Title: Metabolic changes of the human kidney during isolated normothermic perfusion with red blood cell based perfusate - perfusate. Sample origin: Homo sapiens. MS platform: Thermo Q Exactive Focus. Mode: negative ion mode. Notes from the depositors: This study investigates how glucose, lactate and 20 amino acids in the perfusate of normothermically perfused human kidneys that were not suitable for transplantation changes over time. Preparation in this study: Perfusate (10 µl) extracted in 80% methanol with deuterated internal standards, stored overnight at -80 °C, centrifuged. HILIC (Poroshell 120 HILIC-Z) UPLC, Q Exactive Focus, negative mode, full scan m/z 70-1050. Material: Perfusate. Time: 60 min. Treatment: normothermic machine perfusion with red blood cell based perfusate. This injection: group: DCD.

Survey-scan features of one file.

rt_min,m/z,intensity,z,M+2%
0.31,116.928,1.1e8,-,-
0.31,248.973,5.6e7,1,-
0.31,216.854,4.4e7,-,-
0.31,117.928,1.4e7,1,1
0.31,161.913,1.1e7,-,-
0.31,217.854,1.0e7,1,3
0.31,107.923,7.6e6,1,-
0.31,115.921,5.9e6,-,-
0.31,214.859,4.6e6,-,-
0.31,118.927,3.3e6,1,-
0.31,218.852,2.4e6,1,-
0.31,108.423,1.8e6,-,-
0.31,215.846,1.8e6,-,-
0.31,516.630,1.6e6,1,24
0.31,121.029,1.5e6,1,-
0.31,185.061,1.3e6,1,-
0.31,213.056,1.2e6,1,22
0.31,305.082,1.0e6,1,8
0.31,499.627,9.5e5,1,23
0.31,99.926,8.7e5,-,-
0.31,106.926,7.6e5,-,-
0.31,199.851,6.4e5,-,-
0.31,162.893,5.8e5,-,-
0.31,229.050,5.3e5,1,-
0.31,159.919,5.0e5,-,-
0.31,185.925,4.8e5,-,-
0.31,108.922,4.8e5,-,-
0.31,215.859,4.6e5,-,-
0.31,151.040,4.4e5,-,-
0.31,160.893,4.4e5,-,-
0.31,165.935,4.1e5,-,-
0.31,514.635,3.9e5,1,-
0.31,249.970,3.5e5,-,-
0.31,197.061,3.4e5,-,-
0.31,260.860,3.1e5,-,-
0.31,316.779,1.6e7,1,9
0.31,134.895,1.5e7,-,-
0.31,212.075,6.9e6,-,-
0.31,416.704,6.0e6,1,16
0.31,234.820,5.5e6,-,-
0.31,114.934,5.4e6,-,-
0.31,136.892,4.3e6,-,-
0.31,158.939,3.1e6,1,-
0.31,399.701,2.7e6,-,-
0.31,186.104,2.5e6,-,-
0.31,314.784,2.3e6,1,-
0.31,236.817,1.7e6,-,-
0.31,135.895,1.5e6,-,-
0.31,115.007,1.4e6,-,-
0.31,400.701,1.2e6,1,10
0.31,414.710,1.2e6,1,-
0.31,235.820,1.1e6,-,-
0.31,132.900,8.5e5,-,-
0.31,200.119,7.2e5,1,-
0.31,149.108,6.2e5,1,-
0.31,397.707,5.7e5,1,-
0.31,159.939,5.4e5,-,-
0.31,232.825,5.3e5,-,-
0.31,404.014,5.2e5,1,8
0.31,137.892,4.4e5,-,-
0.31,237.817,4.0e5,-,-
0.31,214.135,3.8e5,-,-
0.31,256.846,3.8e5,-,-
0.31,183.934,3.4e5,-,-
0.31,123.902,3.2e5,-,-
0.31,159.894,3.1e5,-,-
0.32,147.093,1.2e6,1,-
0.33,394.756,4.1e5,1,13
0.33,294.831,2.0e6,1,8
0.33,160.935,1.2e6,-,-
0.33,213.078,6.6e5,-,-
0.34,73.029,1.2e6,-,-
0.34,182.093,9.1e5,1,-
0.47,94.981,1.6e6,-,-
0.51,82.030,2.1e6,-,-
0.57,166.054,4.6e5,-,-
0.75,166.054,4.4e5,-,-
0.78,194.906,2.7e6,-,-
0.79,195.906,4.1e5,-,-
0.93,165.019,5.8e5,-,-
0.97,133.077,4.2e5,-,-
1.04,239.067,9.0e5,1,2
1.07,259.028,6.5e5,1,4
1.10,230.997,6.2e6,1,4
1.11,265.148,9.8e5,1,4
1.12,339.200,1.4e6,1,4
1.14,325.184,2.8e6,1,4
1.14,187.007,3.8e6,1,4
1.15,311.168,2.5e6,1,4
1.16,297.153,6.9e5,1,4
1.27,161.987,1.7e6,1,4
1.28,177.128,6.5e5,1,-
1.28,205.160,3.4e5,1,-
1.29,313.078,4.5e6,1,13
1.29,367.213,4.3e5,1,-
1.29,166.054,4.1e5,-,-
1.30,112.986,3.7e5,-,-
1.31,207.103,1.1e6,1,-
1.32,240.059,1.2e6,1,2
1.35,117.004,4.9e5,-,-
1.35,166.054,4.0e5,-,-
1.36,230.997,2.9e6,1,1
1.37,224.062,1.4e6,2,-
1.37,239.129,9.1e5,1,-
1.38,151.040,9.3e5,1,-
1.41,225.062,1.7e6,1,7
1.41,396.348,1.7e6,1,-
1.41,242.176,1.3e6,-,-
1.43,303.233,2.3e6,-,-
1.44,123.056,3.4e5,-,-
1.46,187.007,2.6e6,1,-
1.46,281.248,5.2e7,1,-
1.46,297.047,1.1e6,-,-
1.46,241.057,9.0e5,-,-
1.46,327.233,7.7e5,-,-
1.46,230.013,6.9e5,-,-
1.46,166.040,6.6e5,-,-
1.46,286.202,6.3e5,1,-
1.46,377.236,5.0e5,1,-
1.46,305.248,4.9e5,1,-
1.46,371.066,4.3e5,1,18
1.46,304.236,4.2e5,1,-
1.46,309.280,4.1e5,1,-
1.46,341.269,3.6e5,1,63
1.46,311.295,3.4e5,1,-
1.47,283.264,5.2e7,1,2
1.47,279.233,2.5e7,1,-
1.47,239.060,9.3e6,-,-
1.47,165.041,6.9e6,1,6
1.47,161.987,1.0e6,1,7
1.47,351.220,9.2e5,1,-
1.47,149.072,8.2e5,1,-
1.47,163.088,8.2e5,-,-
1.47,318.228,7.0e5,1,-
1.47,138.013,6.1e5,-,-
1.47,207.103,5.9e5,1,-
1.47,109.041,5.8e5,-,-
1.47,379.252,5.1e5,1,-
1.47,343.285,4.8e5,1,51
1.47,267.233,4.7e5,1,-
1.47,301.217,3.8e5,1,-
1.47,224.027,3.8e5,-,-
1.48,255.233,1.1e8,1,1
1.48,253.218,8.3e6,1,-
1.48,223.028,3.1e6,-,-
1.48,277.217,2.4e6,1,-
1.48,269.249,1.4e6,1,-
1.48,373.045,7.3e5,1,18
1.48,241.039,6.2e5,-,-
1.48,243.899,5.4e5,-,-
1.48,149.009,4.9e5,-,-
1.48,349.074,3.5e5,-,-
1.48,300.025,3.4e5,-,-
1.48,299.026,2.1e6,-,-
1.48,315.254,1.6e6,1,26
1.48,241.217,1.5e6,1,-
1.48,447.064,4.2e5,1,-
1.48,226.181,4.1e5,-,-
1.48,301.238,4.0e5,-,-
1.48,241.145,3.9e5,-,-
1.48,511.474,3.9e5,1,-
1.48,337.236,3.7e5,1,-
1.48,151.051,3.4e5,-,-
1.49,254.371,1.0e8,1,1
1.49,253.365,2.3e7,-,-
1.49,277.144,9.0e6,1,2
1.49,227.202,5.1e6,1,-
1.49,314.392,3.2e6,1,12
1.49,252.359,2.9e6,-,-
1.49,225.008,1.1e6,-,-
1.49,313.386,6.7e5,-,-
1.49,350.359,6.4e5,1,-
1.49,510.611,5.9e5,1,-
1.49,327.254,3.5e5,1,-
1.49,213.186,3.4e5,-,-
1.49,182.046,3.2e5,-,-
1.49,293.176,1.4e7,1,2
1.49,171.139,5.1e6,1,-
1.49,199.170,2.5e6,1,-
1.49,297.243,1.1e6,1,-
1.49,356.171,9.6e5,1,-
1.49,236.105,6.8e5,-,-
1.49,300.376,5.5e5,1,-
1.49,311.223,5.4e5,1,-
1.49,595.494,5.4e5,1,-
1.49,593.479,4.7e5,1,-
1.49,509.749,4.7e5,1,-
1.49,271.228,4.5e5,1,-
1.49,185.155,4.3e5,-,-
1.49,221.154,4.3e5,-,-
1.49,244.138,4.3e5,1,-
1.49,309.172,4.0e5,-,-
1.49,299.259,3.8e5,-,-
1.49,336.374,3.7e5,1,-
1.49,225.186,3.6e5,-,-
1.49,467.375,3.4e5,1,-
1.50,157.123,6.0e6,1,-
1.50,187.134,3.9e6,1,-
1.50,169.123,3.9e5,-,-
1.50,129.056,5.9e6,1,-
1.51,166.054,1.1e6,-,-
1.53,346.099,4.6e6,1,6
1.53,286.079,1.9e6,1,7
1.53,353.160,4.8e6,1,2
1.53,416.156,5.6e5,1,-
1.55,108.996,3.3e5,-,-
1.58,155.874,5.6e5,-,-
1.58,84.009,4.9e5,-,-
1.59,142.020,3.3e5,-,-
1.62,143.108,1.9e7,1,-
1.62,185.118,5.5e5,1,-
1.62,141.092,1.6e6,1,-
1.62,157.087,8.3e5,1,-
1.63,353.160,5.2e6,1,2
1.63,416.156,4.8e5,1,-
1.63,319.213,4.9e5,1,-
1.64,159.103,7.2e7,1,-
1.64,120.038,5.9e5,-,-
1.65,141.017,7.6e6,-,-
1.65,241.106,3.9e5,-,-
1.65,133.051,3.1e5,-,-
1.69,89.024,5.5e5,-,-
1.72,243.899,1.7e6,-,-
1.74,245.895,6.1e5,-,-
1.74,146.966,2.2e6,-,-
1.74,158.939,6.8e5,-,-
1.74,216.880,5.6e5,-,-
1.78,189.861,6.3e5,-,-
1.78,191.858,4.7e5,-,-
1.78,132.868,6.5e5,-,-
1.78,416.156,3.6e5,1,-
1.79,134.865,4.4e5,-,-
1.84,134.895,1.9e7,-,-
1.84,136.892,5.5e6,-,-
1.84,135.895,1.9e6,-,-
1.84,137.892,5.0e5,-,-
1.85,132.900,1.1e6,-,-
1.87,115.007,1.3e6,-,-
1.87,117.004,4.5e5,-,-
1.88,182.093,7.8e5,-,-
1.88,216.854,3.4e5,-,-
1.89,130.944,2.5e6,1,-
1.90,132.923,5.3e5,-,-
1.91,115.921,3.6e6,1,3
1.94,311.169,4.8e5,-,-
1.96,155.002,4.9e6,-,-
1.98,325.184,5.0e5,1,-
1.98,121.031,4.5e5,-,-
1.98,116.929,1.5e7,-,-
1.98,117.929,1.8e6,-,-
1.98,165.019,1.3e6,1,5
1.98,118.927,4.3e5,-,-
1.99,156.996,1.8e6,1,4
1.99,224.062,6.8e5,2,-
1.99,114.934,6.7e5,-,-
1.99,303.233,4.1e5,1,-
1.99,281.249,1.2e7,1,-
1.99,317.225,7.1e5,1,32
1.99,377.236,5.4e5,1,-
2.00,283.264,2.9e7,1,2
2.00,279.233,5.2e6,1,-
2.00,319.241,1.4e6,1,29
2.00,379.252,1.3e6,1,-
2.00,345.281,3.7e5,1,-
2.00,132.954,3.6e5,-,-
2.00,315.210,3.2e5,1,30
2.00,255.233,5.2e7,1,1
2.00,253.217,3.1e6,1,-
2.00,351.221,2.2e6,1,-
2.00,291.210,1.3e6,1,29
2.00,269.249,1.0e6,1,-
2.00,315.254,6.8e5,1,94
2.00,277.217,4.2e5,1,-
2.00,330.919,3.4e5,1,46
2.00,267.233,3.1e5,1,-
2.01,87.009,3.3e6,1,-
2.01,241.217,1.6e6,1,-
2.01,151.051,1.2e6,1,-
2.01,130.957,1.0e6,-,-
2.01,350.359,7.8e5,1,-
2.01,94.981,7.6e5,-,-
2.01,115.040,6.7e5,-,-
2.01,252.359,6.3e5,-,-
2.01,80.917,6.3e5,-,-
2.01,314.392,6.2e5,1,50
2.01,78.919,6.1e5,-,-
2.02,254.371,2.1e7,1,1
2.02,253.365,4.8e6,-,-
2.02,322.055,3.5e6,1,37
2.02,227.202,3.1e6,1,-
2.03,92.928,1.5e6,-,-
2.03,277.145,1.5e6,1,-
2.03,94.925,1.0e6,-,-
2.03,199.170,8.4e5,1,-
2.03,119.947,5.6e5,-,-
2.03,380.014,3.5e5,1,67
2.04,171.139,1.7e6,1,-
2.04,157.123,6.7e6,1,-
2.05,129.056,8.1e6,1,-
2.05,293.176,1.9e6,1,2
2.05,329.152,6.6e5,1,31
2.07,143.108,6.8e7,1,-
2.07,203.129,5.9e5,1,8
2.11,129.092,6.6e5,1,-
2.11,195.906,3.5e5,-,-
2.16,141.092,4.4e6,1,-
2.16,194.906,2.4e6,-,-
2.23,187.134,1.9e6,1,-
2.29,115.076,7.3e5,-,-
2.32,132.868,7.0e5,-,-
2.33,134.865,4.3e5,-,-
2.51,353.160,6.5e6,1,3
2.51,389.137,1.8e6,1,30
2.64,159.103,4.3e7,1,-
2.64,195.079,1.4e6,1,-
2.66,197.076,4.2e5,-,-
2.75,72.943,5.9e5,-,-
2.80,147.045,3.4e5,1,-
2.86,87.009,2.4e6,-,-
2.96,279.039,5.5e5,-,-
3.05,121.029,4.2e5,1,-
3.20,171.008,6.1e6,-,-
3.23,135.031,2.3e7,1,-
3.23,151.026,8.0e6,1,-
3.23,173.005,2.1e6,1,-
3.25,172.011,3.3e5,-,-
3.33,87.973,9.4e5,-,-
3.34,144.970,9.0e5,-,-
3.34,142.973,2.7e6,-,-
3.34,195.976,1.6e6,-,-
3.34,193.979,1.1e6,-,-
3.34,197.973,7.5e5,-,-
3.34,89.970,6.9e5,-,-
3.34,123.949,4.8e5,-,-
3.36,140.976,2.5e6,-,-
3.36,125.946,5.1e5,-,-
3.36,72.943,1.2e6,-,-
3.37,70.946,1.5e6,-,-
3.41,198.954,4.0e5,-,-
3.41,330.919,4.0e5,-,-
3.42,158.939,1.1e6,-,-
3.43,208.934,5.0e5,-,-
3.44,252.941,4.5e5,-,-
3.52,166.835,3.6e5,-,-
3.54,164.839,8.2e5,-,-
3.54,220.971,6.4e5,-,-
3.55,369.155,1.1e6,1,-
3.55,162.842,8.1e5,-,-
3.58,98.967,4.7e5,-,-
3.59,238.913,3.6e5,-,-
3.60,148.028,5.6e6,1,35
3.60,405.132,4.4e5,1,31
3.60,96.970,1.2e6,-,-
3.60,174.964,6.6e5,1,33
3.62,160.935,1.8e6,-,-
3.62,159.939,4.9e5,-,-
3.65,165.019,1.0e6,1,-
3.71,146.046,3.8e5,-,-
3.71,131.071,6.0e6,1,-
3.74,135.971,3.8e5,-,-
3.92,136.892,5.0e6,-,-
3.92,132.900,9.8e5,-,-
3.92,134.895,1.8e7,-,-
3.94,135.895,1.8e6,-,-
3.95,175.047,4.6e5,-,-
3.97,137.892,4.4e5,-,-
3.98,112.052,1.6e7,1,-
4.03,119.947,4.8e5,-,-
4.25,178.051,1.6e6,-,-
4.56,115.007,1.1e6,-,-
4.80,194.906,1.0e6,-,-
4.82,146.966,2.3e6,-,-
4.91,133.077,4.1e5,-,-
5.26,147.093,1.2e6,-,-
5.38,89.002,3.2e5,-,-
5.38,161.913,3.9e5,-,-
5.45,89.002,3.3e5,-,-
5.47,91.028,6.5e5,-,-
5.47,188.949,3.3e5,-,-
5.48,92.034,4.8e6,-,-
5.48,243.899,5.8e5,-,-
5.49,89.024,1.0e8,1,-
5.49,187.042,2.4e7,1,1
5.49,186.045,5.8e6,-,-
5.49,179.056,3.9e6,1,-
5.49,201.038,2.1e6,1,-
5.49,190.052,1.9e6,1,-
5.49,158.072,9.4e5,1,-
5.49,376.110,4.5e5,-,-
5.49,135.895,4.3e5,-,-
5.49,189.055,4.1e5,-,-
5.52,146.983,4.8e5,-,-
5.53,171.027,1.1e6,-,-
5.53,185.012,4.0e5,-,-
5.56,91.031,4.1e5,-,-
5.56,288.986,3.5e5,-,-
5.56,89.002,3.3e5,-,-
5.59,89.047,3.2e5,-,-
5.61,89.002,3.1e5,-,-
5.65,89.047,3.1e5,-,-
